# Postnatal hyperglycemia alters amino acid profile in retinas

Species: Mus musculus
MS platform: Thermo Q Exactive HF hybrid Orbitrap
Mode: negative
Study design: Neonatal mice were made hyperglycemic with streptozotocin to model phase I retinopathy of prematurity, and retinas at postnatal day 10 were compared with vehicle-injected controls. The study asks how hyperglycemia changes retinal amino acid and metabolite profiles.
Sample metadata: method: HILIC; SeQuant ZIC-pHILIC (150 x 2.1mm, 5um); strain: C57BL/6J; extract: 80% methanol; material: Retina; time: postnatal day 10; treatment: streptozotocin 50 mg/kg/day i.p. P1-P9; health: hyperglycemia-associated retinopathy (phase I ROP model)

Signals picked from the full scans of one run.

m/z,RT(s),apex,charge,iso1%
149.042,485,2.0e4,-,-
175.062,485,2.0e4,-,-
352.133,485,1.8e4,-,-
153.053,486,4.6e4,-,-
156.052,486,4.6e4,-,-
91.039,486,3.2e4,-,-
188.992,486,2.9e4,-,-
209.968,486,2.6e4,-,-
146.965,486,2.6e4,-,-
142.065,486,2.3e4,-,-
216.098,486,2.2e4,-,-
288.060,486,1.7e4,-,-
407.172,487,9.4e4,1,25
338.073,487,7.4e4,1,14
451.136,487,3.5e4,1,33
204.079,487,3.5e4,-,-
293.114,487,3.3e4,-,-
215.022,487,3.2e4,-,-
331.126,487,2.1e4,-,-
145.061,487,1.9e4,-,-
125.990,487,1.6e4,-,-
298.956,489,7.6e4,-,-
203.134,489,4.6e4,1,11
174.016,489,3.9e4,-,-
351.063,489,3.0e4,-,-
125.015,489,2.7e4,-,-
259.040,489,2.3e4,-,-
132.867,489,2.0e4,-,-
315.039,489,1.8e4,-,-
124.966,489,1.6e4,-,-
265.057,490,9.5e4,1,12
89.038,490,3.5e4,-,-
377.048,491,9.3e4,1,9
259.130,491,3.3e4,-,-
322.060,491,2.2e4,-,-
358.987,491,2.0e4,-,-
317.018,493,1.1e5,1,8
381.067,493,2.8e4,-,-
346.085,493,2.5e4,-,-
395.109,493,2.0e4,-,-
377.099,493,1.8e4,-,-
299.007,493,1.6e4,-,-
331.029,494,3.6e4,1,15
91.039,494,2.8e4,-,-
277.024,494,2.3e4,-,-
446.168,495,2.0e4,-,-
203.135,495,1.6e4,-,-
136.039,497,1.9e4,-,-
127.075,497,1.9e4,-,-
350.109,497,1.8e4,-,-
253.031,497,1.6e4,-,-
107.933,498,6.4e4,-,-
243.146,500,6.2e4,-,-
149.044,500,2.8e4,-,-
188.938,501,6.7e4,-,-
347.073,501,3.3e4,-,-
163.061,501,2.5e4,-,-
194.868,501,2.4e4,-,-
159.067,501,1.8e4,-,-
205.832,501,1.7e4,-,-
264.060,502,7.3e4,1,11
145.051,502,4.6e4,-,-
148.050,502,2.9e4,-,-
108.995,502,2.2e4,-,-
370.024,502,2.1e4,-,-
122.966,504,5.1e4,-,-
304.052,504,5.0e4,-,-
194.939,504,4.4e4,-,-
228.931,504,4.1e4,-,-
326.060,504,3.9e4,-,-
94.996,504,3.4e4,-,-
213.000,504,2.6e4,-,-
150.992,504,2.0e4,-,-
189.087,504,1.8e4,-,-
301.023,504,1.8e4,-,-
75.008,505,1.3e5,-,-
347.025,505,7.3e4,1,17
325.042,505,4.0e4,-,-
203.834,505,2.0e4,-,-
206.046,505,1.8e4,-,-
152.022,507,3.6e4,-,-
214.021,507,3.3e4,-,-
185.092,507,3.0e4,-,-
91.039,507,2.9e4,-,-
303.059,507,2.8e4,-,-
156.942,508,4.7e4,-,-
166.956,508,3.8e4,-,-
134.027,508,3.3e4,-,-
134.972,508,3.2e4,-,-
108.019,508,2.5e4,-,-
194.990,508,2.2e4,-,-
177.033,508,2.1e4,-,-
235.008,508,1.6e4,-,-
162.959,509,7.8e4,-,-
222.098,509,3.6e4,-,-
187.097,511,5.3e4,1,14
365.036,511,5.2e4,1,15
395.095,511,1.8e4,-,-
417.078,511,1.7e4,-,-
195.044,512,5.0e4,-,-
